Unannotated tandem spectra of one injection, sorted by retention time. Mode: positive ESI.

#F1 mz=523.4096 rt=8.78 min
{"peaks": {"523.412": 100,"521.412": 3,"520.420": 2,"520.375": 3,"385.242": 2,"384.259": 10,"383.252": 54,"269.252": 2,"245.115": 3,"244.102": 7,"243.097": 48,"243.028": 2,"242.994": 3,"187.037": 15,"169.030": 4,"145.122": 19,"98.987": 4,"89.061": 10}}

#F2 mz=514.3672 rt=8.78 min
{"peaks": {"511.460": 4,"477.305": 8,"456.339": 7,"455.313": 9,"455.273": 7,"353.301": 4,"337.147": 4,"316.177": 5,"315.175": 23,"315.097": 4,"257.256": 3,"233.113": 13,"211.133": 15,"195.136": 8,"193.120": 5,"193.023": 4,"192.982": 4,"191.112": 4,"176.018": 6,"175.016": 100,"101.060": 5}}

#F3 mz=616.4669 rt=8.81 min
{"peaks": {"613.459": 12,"600.455": 38,"600.409": 15,"599.457": 68,"599.362": 15,"478.339": 11,"474.321": 15,"473.310": 64,"407.357": 14,"391.168": 11,"345.270": 15,"331.151": 12,"329.164": 14,"328.265": 18,"328.249": 15,"327.252": 100,"320.206": 11,"256.185": 14,"255.204": 43,"255.188": 33,"201.103": 22,"183.093": 13,"147.067": 17,"129.052": 35,"117.095": 14,"111.045": 34,"101.066": 14,"97.106": 15}}

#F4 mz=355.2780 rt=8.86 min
{"peaks": {"355.281": 100,"353.299": 12,"271.112": 5,"230.077": 5,"222.057": 16,"217.155": 9,"178.969": 18}}

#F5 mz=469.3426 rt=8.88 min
{"peaks": {"467.442": 6,"467.387": 11,"467.275": 5,"466.357": 6,"447.383": 7,"430.370": 4,"429.381": 14,"428.514": 4,"427.323": 9,"426.214": 6,"369.105": 7,"339.322": 6,"329.193": 7,"315.164": 18,"307.346": 5,"237.093": 6,"225.167": 6,"217.110": 7,"213.155": 6,"198.151": 6,"193.021": 8,"177.017": 8,"176.027": 11,"175.015": 100,"173.094": 5,"161.068": 6,"156.106": 5,"99.119": 8}}

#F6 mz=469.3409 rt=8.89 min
{"peaks": {"469.343": 16,"467.436": 5,"467.377": 14,"429.366": 7,"429.309": 6,"428.329": 7,"427.349": 5,"423.387": 5,"341.207": 7,"329.197": 6,"316.182": 5,"315.164": 10,"282.205": 6,"281.204": 5,"271.210": 6,"205.198": 5,"193.027": 5,"178.023": 5,"177.020": 6,"176.022": 16,"175.995": 5,"175.981": 5,"175.017": 100,"174.973": 7,"140.090": 6,"105.070": 8,"97.074": 6,"86.102": 6}}

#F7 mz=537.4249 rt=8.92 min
{"peaks": {"519.509": 18,"397.263": 28,"391.320": 10,"384.264": 9,"383.247": 12,"337.080": 9,"299.311": 11,"299.222": 11,"295.276": 10,"282.289": 20,"280.258": 12,"263.223": 13,"252.203": 9,"244.101": 13,"243.099": 100,"239.175": 11,"213.885": 10,"197.096": 9,"187.023": 14,"185.151": 9,"169.028": 21,"167.109": 13,"153.151": 8,"146.125": 9,"145.123": 33,"140.104": 11,"131.078": 9,"98.979": 9}}

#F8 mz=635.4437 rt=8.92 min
{"peaks": {"633.442": 100,"620.548": 22,"618.556": 27,"618.433": 25,"617.454": 38,"616.401": 25,"571.710": 20,"510.315": 44,"509.302": 58,"438.332": 27,"399.303": 20,"363.336": 22,"358.146": 26,"353.225": 31,"351.337": 22,"351.108": 23,"337.112": 26,"337.079": 28,"323.296": 21,"319.184": 28,"260.201": 25,"249.119": 33,"231.061": 23,"227.166": 24,"227.120": 28,"211.095": 50,"149.095": 32,"109.099": 27}}

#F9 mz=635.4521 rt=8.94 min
{"peaks": {"635.444": 100,"633.420": 8,"632.347": 1,"619.639": 1,"619.435": 2,"618.415": 1,"617.438": 7,"517.397": 1,"509.305": 1,"509.278": 2,"495.258": 1,"468.364": 1,"464.199": 1,"341.259": 2,"325.312": 1,"323.271": 1,"313.195": 1,"312.249": 1,"261.233": 1,"245.173": 1,"228.158": 1,"212.111": 3,"211.095": 2,"211.032": 1,"207.171": 2,"202.053": 1,"111.043": 1,"93.074": 2}}

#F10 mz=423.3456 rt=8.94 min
{"peaks": {"423.340": 100,"421.354": 10,"421.312": 14,"408.356": 6,"405.401": 3,"384.363": 9,"367.185": 3,"365.124": 5,"351.362": 4,"327.031": 2,"321.217": 4,"311.122": 5,"293.101": 5,"287.230": 7,"256.078": 7,"243.170": 6,"237.032": 7,"221.186": 5,"219.212": 7,"217.154": 5,"209.057": 5,"185.131": 7,"180.991": 17,"179.122": 11,"155.051": 4,"150.887": 3,"109.104": 8,"82.987": 7}}

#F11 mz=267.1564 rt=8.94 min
{"peaks": {"267.154": 100,"167.072": 13,"99.049": 9,"98.058": 12}}

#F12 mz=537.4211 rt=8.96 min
{"peaks": {"535.433": 44,"534.489": 17,"517.472": 22,"438.267": 23,"419.372": 17,"398.280": 25,"397.291": 20,"397.253": 20,"383.240": 26,"382.311": 16,"331.015": 28,"323.298": 15,"294.200": 27,"283.281": 18,"282.272": 21,"280.269": 32,"270.113": 20,"263.242": 20,"244.125": 21,"244.098": 21,"243.098": 100,"238.171": 17,"236.226": 21,"224.131": 20,"187.026": 41,"185.158": 70,"145.114": 31,"101.095": 15}}

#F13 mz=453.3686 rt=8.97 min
{"peaks": {"453.364": 100,"451.343": 40,"451.201": 16,"435.473": 15,"413.247": 16,"394.002": 17,"393.342": 49,"359.227": 16,"314.198": 15,"303.240": 16,"252.036": 20,"215.178": 30,"213.157": 15,"203.177": 23,"203.159": 20,"202.169": 21,"199.128": 14,"191.164": 25,"187.109": 18,"179.183": 18,"175.012": 34,"161.133": 21,"139.060": 15,"135.079": 19,"121.089": 22,"109.098": 18,"97.098": 14,"95.089": 43}}

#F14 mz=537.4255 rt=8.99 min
{"peaks": {"537.422": 100,"535.448": 37,"535.316": 11,"524.998": 11,"521.418": 12,"517.451": 10,"506.778": 10,"449.429": 14,"399.314": 16,"397.285": 32,"384.251": 17,"383.252": 33,"365.169": 10,"329.104": 12,"284.288": 14,"282.245": 16,"254.175": 12,"244.100": 25,"243.098": 37,"243.042": 13,"219.173": 14,"187.031": 9,"179.107": 11,"175.101": 14,"167.090": 10,"161.100": 14,"145.110": 9,"126.076": 16}}

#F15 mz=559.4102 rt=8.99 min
{"peaks": {"559.408": 100,"521.417": 5,"419.247": 19,"406.233": 7,"405.240": 13,"405.186": 5,"389.296": 5,"389.245": 6,"342.209": 5,"336.236": 9,"327.244": 6,"325.183": 5,"283.172": 7,"267.229": 7,"266.075": 5,"265.077": 31,"260.199": 6,"255.218": 10,"251.018": 5,"247.080": 7,"207.127": 7,"197.107": 6,"186.157": 6,"185.116": 13,"182.128": 5,"165.112": 10,"139.131": 5,"129.058": 6}}

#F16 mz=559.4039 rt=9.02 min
{"peaks": {"559.405": 100,"557.404": 9,"557.257": 8,"543.458": 8,"528.417": 8,"441.384": 8,"419.270": 9,"419.211": 9,"405.221": 16,"405.184": 8,"333.148": 8,"306.207": 8,"305.244": 10,"303.274": 11,"303.227": 8,"265.256": 8,"265.076": 26,"265.047": 16,"259.136": 10,"255.214": 9,"233.174": 11,"185.143": 8,"185.116": 22,"177.117": 8,"175.137": 13,"159.117": 9,"109.040": 13,"99.084": 11}}

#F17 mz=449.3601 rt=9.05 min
{"peaks": {"449.360": 100,"447.367": 8,"447.324": 7,"447.276": 5,"429.351": 4,"412.314": 5,"390.184": 2,"301.247": 4,"260.134": 7,"254.177": 6,"125.066": 7}}

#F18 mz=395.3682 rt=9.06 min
{"peaks": {"395.362": 100,"393.337": 42,"393.291": 25,"378.323": 26,"378.226": 25,"377.335": 26,"315.304": 32,"301.293": 23,"256.197": 22,"255.216": 28,"241.191": 37,"235.243": 43,"215.182": 25,"171.097": 30,"163.147": 26,"163.115": 25,"159.130": 24,"159.114": 37,"157.099": 25,"147.122": 21,"146.110": 36,"145.087": 21,"137.095": 27,"136.120": 24,"135.093": 27,"111.121": 28,"109.104": 25,"99.038": 27}}

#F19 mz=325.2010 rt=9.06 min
{"peaks": {"325.198": 100,"323.155": 5,"323.132": 9,"323.093": 20,"313.954": 5,"281.215": 17,"269.117": 12,"209.156": 23,"153.072": 24,"121.099": 15}}

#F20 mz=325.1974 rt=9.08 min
{"peaks": {"325.194": 100,"323.230": 13,"247.198": 12,"189.139": 14}}

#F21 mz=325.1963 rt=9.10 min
{"peaks": {"325.194": 100,"308.199": 7,"284.066": 10,"233.044": 7}}

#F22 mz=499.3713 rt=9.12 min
{"peaks": {"499.368": 100,"497.529": 8,"496.398": 7,"476.397": 16,"457.328": 14,"438.333": 19,"436.680": 14,"412.867": 5,"301.166": 12,"294.115": 13,"255.230": 20,"215.100": 28,"214.134": 8,"201.130": 22,"184.146": 21,"175.004": 11,"167.104": 18}}

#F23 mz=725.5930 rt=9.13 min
{"peaks": {"725.590": 100,"723.605": 9,"723.557": 14,"723.524": 19,"723.466": 6,"722.593": 6,"706.586": 6,"694.544": 7,"664.450": 9,"649.498": 6,"443.236": 7,"425.377": 6,"398.291": 8,"383.324": 7,"383.099": 5,"303.138": 6,"288.157": 6,"284.266": 6,"279.225": 6,"279.105": 7,"275.203": 6,"262.253": 21,"262.233": 11,"247.134": 6,"234.188": 8,"233.173": 10,"154.124": 6,"105.072": 7}}

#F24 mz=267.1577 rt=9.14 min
{"peaks": {"249.156": 59,"231.167": 75,"220.154": 100,"116.084": 78}}

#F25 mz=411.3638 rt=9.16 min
{"peaks": {"409.394": 64,"409.332": 100,"395.458": 43,"395.377": 61,"394.374": 32,"393.420": 61,"353.315": 46,"347.278": 41,"342.183": 42,"327.307": 54,"324.202": 47,"302.220": 31,"207.142": 55,"203.159": 77,"201.171": 62,"189.161": 66,"187.150": 50,"185.115": 46,"177.161": 44,"173.131": 52,"159.116": 37,"109.104": 45}}

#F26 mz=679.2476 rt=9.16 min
{"peaks": {"677.554": 5,"677.501": 9,"677.451": 6,"676.583": 5,"659.532": 6,"551.307": 5,"437.236": 7,"428.238": 5,"397.295": 5,"367.258": 5,"366.143": 13,"366.048": 5,"365.264": 5,"365.129": 100,"339.097": 5,"338.120": 8,"338.078": 10,"337.105": 38,"305.211": 5,"285.298": 6,"283.259": 5,"283.177": 8,"280.232": 7,"267.118": 5,"233.164": 5,"191.141": 6,"167.106": 6,"149.110": 5}}

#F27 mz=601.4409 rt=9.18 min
{"peaks": {"601.447": 46,"599.465": 4,"599.393": 5,"581.485": 5,"412.359": 14,"411.369": 23,"411.338": 20,"327.235": 4,"325.270": 4,"319.183": 15,"318.170": 18,"317.213": 4,"317.173": 100,"317.126": 12,"315.150": 7,"295.195": 4,"285.249": 4,"283.178": 4,"279.136": 4,"255.199": 4,"237.159": 5,"224.151": 4,"218.136": 4,"205.194": 3,"187.140": 4,"169.119": 4,"164.989": 4,"109.101": 4}}

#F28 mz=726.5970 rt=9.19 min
{"peaks": {"724.588": 21,"724.526": 18,"724.479": 7,"723.564": 52,"709.559": 11,"708.563": 25,"575.368": 7,"564.490": 7,"548.488": 7,"547.529": 8,"547.496": 7,"546.522": 29,"546.485": 8,"546.431": 6,"528.478": 8,"470.316": 6,"469.345": 7,"444.284": 7,"437.249": 8,"405.183": 6,"307.254": 9,"280.258": 14,"280.226": 10,"263.253": 29,"262.251": 100,"250.253": 10,"190.161": 10,"162.131": 7}}

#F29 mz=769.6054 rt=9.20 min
{"peaks": {"769.614": 100,"767.601": 35,"766.654": 8,"737.553": 3,"735.483": 4,"588.425": 4,"514.369": 5,"497.382": 3,"487.283": 4,"467.288": 3,"467.232": 4,"449.277": 4,"412.232": 4,"411.359": 4,"411.325": 4,"353.163": 5,"310.248": 3,"293.201": 4,"291.181": 3,"285.270": 5,"284.251": 5,"258.130": 5,"246.154": 4,"227.242": 6,"184.070": 5,"179.110": 4,"119.087": 8,"99.046": 4}}

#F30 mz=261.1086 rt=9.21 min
{"peaks": {"261.112": 100,"243.165": 13}}

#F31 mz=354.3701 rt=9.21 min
{"peaks": {"354.365": 100,"351.412": 4,"346.693": 3,"222.046": 7,"222.013": 7,"209.148": 5,"100.071": 9}}

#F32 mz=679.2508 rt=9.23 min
{"peaks": {"677.531": 12,"677.511": 8,"677.361": 8,"676.609": 9,"676.494": 9,"675.176": 8,"663.438": 12,"552.298": 8,"534.401": 8,"446.325": 9,"369.439": 11,"366.135": 31,"366.040": 8,"365.132": 100,"365.051": 9,"360.257": 8,"354.376": 8,"345.284": 8,"341.305": 9,"338.095": 16,"337.101": 78,"283.260": 16,"278.153": 8,"250.156": 8,"204.116": 8,"201.174": 8,"197.135": 7,"183.140": 8}}

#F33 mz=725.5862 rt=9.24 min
{"peaks": {"725.587": 100,"723.580": 16,"723.535": 15,"722.637": 5,"722.586": 3,"711.622": 4,"708.571": 7,"664.464": 3,"664.420": 3,"580.905": 3,"524.851": 3,"497.341": 3,"465.380": 3,"465.273": 3,"444.288": 3,"411.354": 6,"410.772": 3,"403.252": 3,"369.367": 3,"330.180": 3,"319.189": 3,"309.267": 3,"285.220": 3,"278.245": 3,"278.176": 5,"262.261": 7,"207.173": 3,"159.118": 4}}

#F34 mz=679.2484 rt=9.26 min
{"peaks": {"677.536": 10,"677.448": 6,"676.594": 13,"676.444": 7,"675.501": 6,"663.434": 7,"660.605": 7,"407.284": 6,"392.259": 8,"367.133": 6,"366.138": 45,"365.133": 100,"365.089": 20,"339.110": 9,"338.105": 6,"337.106": 42,"307.274": 6,"283.240": 11,"267.125": 6,"254.014": 6,"244.087": 5,"239.133": 5,"237.175": 6,"233.118": 6,"225.145": 6,"225.090": 7,"173.117": 6,"165.110": 6}}

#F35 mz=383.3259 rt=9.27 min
{"peaks": {"381.367": 100,"381.322": 75,"381.266": 40,"367.397": 37,"367.317": 44,"261.209": 29,"245.120": 33,"242.202": 47,"213.221": 24,"201.164": 39,"201.133": 44,"197.217": 52,"192.922": 15,"189.010": 80,"165.173": 59,"165.154": 50,"111.112": 31,"107.050": 36,"97.104": 48}}

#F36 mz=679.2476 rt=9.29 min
{"peaks": {"677.495": 16,"676.624": 8,"676.526": 17,"676.479": 9,"675.475": 6,"659.613": 5,"615.240": 6,"424.365": 7,"392.223": 6,"391.237": 10,"382.331": 6,"368.695": 5,"367.150": 6,"366.143": 30,"366.096": 6,"365.135": 100,"364.187": 7,"338.108": 11,"337.104": 69,"307.262": 6,"284.273": 21,"283.261": 32,"269.235": 6,"229.165": 8,"218.167": 6,"187.075": 7,"175.126": 7,"139.087": 6}}

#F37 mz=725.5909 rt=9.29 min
{"peaks": {"725.591": 100,"723.659": 4,"723.572": 36,"723.490": 14,"723.424": 2,"723.379": 5,"722.595": 7,"722.541": 9,"709.588": 4,"679.450": 3,"677.420": 3,"663.357": 3,"542.495": 3,"451.298": 3,"443.309": 3,"440.720": 3,"437.345": 3,"411.302": 3,"371.250": 3,"295.138": 3,"285.211": 3,"282.250": 3,"262.254": 4,"238.118": 2,"229.183": 3,"229.156": 2,"159.122": 3,"157.127": 3}}

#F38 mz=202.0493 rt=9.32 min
{"peaks": {"202.052": 100,"171.217": 5}}

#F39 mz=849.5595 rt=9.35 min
{"peaks": {"849.568": 100,"847.651": 8,"847.577": 5,"846.631": 6,"845.673": 3,"845.631": 5,"845.591": 7,"845.552": 2,"845.487": 2,"808.997": 2,"808.001": 8,"807.944": 4,"723.414": 2,"716.515": 2,"577.316": 2,"431.247": 2,"429.089": 2,"365.133": 2,"349.745": 2,"349.231": 3,"337.110": 2,"283.265": 2,"177.107": 2,"175.131": 4,"157.120": 3,"115.073": 2,"110.078": 2,"97.069": 2}}

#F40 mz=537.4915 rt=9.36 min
{"peaks": {"535.442": 11,"521.510": 12,"519.492": 43,"518.494": 85,"500.486": 28,"489.446": 15,"397.275": 14,"363.799": 22,"329.270": 11,"282.273": 13,"282.076": 12,"280.269": 23,"278.165": 10,"274.810": 14,"264.224": 10,"263.267": 11,"263.242": 29,"263.147": 10,"262.250": 100,"262.227": 55,"261.195": 10,"257.264": 12,"179.142": 10,"170.142": 11,"167.136": 16,"165.157": 9,"109.104": 12,"93.075": 14}}

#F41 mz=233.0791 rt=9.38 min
{"peaks": {"233.078": 100,"233.032": 27,"232.119": 12,"232.095": 19}}

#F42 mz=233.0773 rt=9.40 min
{"peaks": {"139.115": 100}}

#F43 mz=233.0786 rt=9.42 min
{"peaks": {"233.117": 14,"233.080": 100}}

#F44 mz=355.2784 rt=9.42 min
{"peaks": {"355.280": 100,"311.961": 7,"249.209": 10,"205.199": 14}}

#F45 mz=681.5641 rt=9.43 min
{"peaks": {"681.563": 100,"679.548": 21,"678.526": 4,"677.363": 3,"645.425": 3,"623.520": 3,"521.401": 3,"446.297": 3,"401.238": 3,"399.309": 3,"399.216": 3,"379.252": 3,"367.152": 3,"366.141": 10,"366.119": 7,"365.128": 42,"339.125": 4,"338.110": 3,"338.089": 4,"337.101": 26,"285.261": 6,"241.156": 4,"237.125": 4,"233.150": 3,"191.087": 3,"150.960": 3,"134.956": 3,"127.064": 4}}

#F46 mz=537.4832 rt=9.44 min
{"peaks": {"537.486": 100,"535.438": 9,"534.280": 6,"519.476": 8,"518.483": 8,"518.452": 11,"507.818": 6,"481.454": 7,"407.212": 6,"323.243": 5,"280.267": 11,"272.806": 9,"268.940": 6,"263.229": 10,"262.254": 13,"249.798": 9,"245.222": 6,"239.213": 6,"208.880": 6,"195.168": 6,"179.145": 6,"179.086": 5,"167.133": 7,"167.074": 6,"140.094": 7,"121.103": 15,"119.083": 10,"97.063": 8}}

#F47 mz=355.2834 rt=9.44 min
{"peaks": {"353.335": 37,"263.237": 40,"230.136": 100,"222.057": 98}}

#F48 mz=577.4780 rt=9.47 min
{"peaks": {"577.471": 50,"575.724": 9,"575.455": 100,"575.274": 13,"521.410": 8,"477.421": 10,"413.378": 11,"405.373": 8,"396.257": 12,"365.147": 14,"334.195": 10,"321.236": 11,"320.204": 8,"319.223": 12,"319.198": 13,"317.203": 11,"301.201": 8,"299.259": 18,"295.210": 18,"283.237": 8,"267.158": 10,"263.162": 8,"261.114": 22,"259.173": 9,"221.110": 16,"207.079": 11,"186.118": 9,"169.122": 10}}

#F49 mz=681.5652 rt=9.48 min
{"peaks": {"681.560": 100,"679.538": 16,"679.455": 4,"678.554": 5,"583.863": 2,"574.820": 3,"551.338": 3,"482.346": 2,"459.335": 3,"383.113": 3,"377.231": 3,"367.132": 3,"366.129": 15,"365.135": 62,"365.069": 5,"365.019": 3,"338.123": 4,"338.102": 3,"337.177": 3,"337.105": 34,"337.064": 10,"325.234": 3,"283.263": 4,"271.211": 2,"263.076": 3,"257.225": 3,"209.130": 4,"165.090": 2}}

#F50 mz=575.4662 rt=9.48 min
{"peaks": {"575.459": 100,"573.418": 12,"572.525": 4,"572.423": 8,"539.449": 6,"514.185": 6,"387.131": 5,"373.344": 4,"367.225": 6,"366.154": 9,"365.149": 6,"365.130": 6,"337.101": 10,"337.064": 6,"319.214": 13,"296.155": 9,"295.230": 5,"292.229": 6,"266.181": 4,"261.109": 6,"201.053": 6,"197.128": 4,"195.136": 8,"193.104": 5,"189.111": 9,"179.124": 7,"123.081": 8,"114.076": 6}}

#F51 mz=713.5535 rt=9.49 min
{"peaks": {"713.559": 100,"711.562": 29,"710.632": 12,"710.581": 16,"558.406": 8,"505.305": 11,"464.366": 9,"447.280": 11,"404.248": 8,"378.221": 8,"373.162": 8,"309.206": 7,"280.268": 7,"262.096": 7,"254.164": 7,"253.146": 7,"233.174": 15,"228.219": 7,"228.196": 7,"203.022": 7,"191.099": 7,"175.131": 20,"165.083": 9,"159.135": 8,"116.080": 8,"115.057": 7,"101.092": 9,"95.082": 7}}

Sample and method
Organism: Homo sapiens
MS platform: maXis
Material: skin swab
Clinical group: deceased
Treatment: decomposition of donor body outdoors
Method: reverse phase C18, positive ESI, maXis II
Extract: 80% methanol
Title: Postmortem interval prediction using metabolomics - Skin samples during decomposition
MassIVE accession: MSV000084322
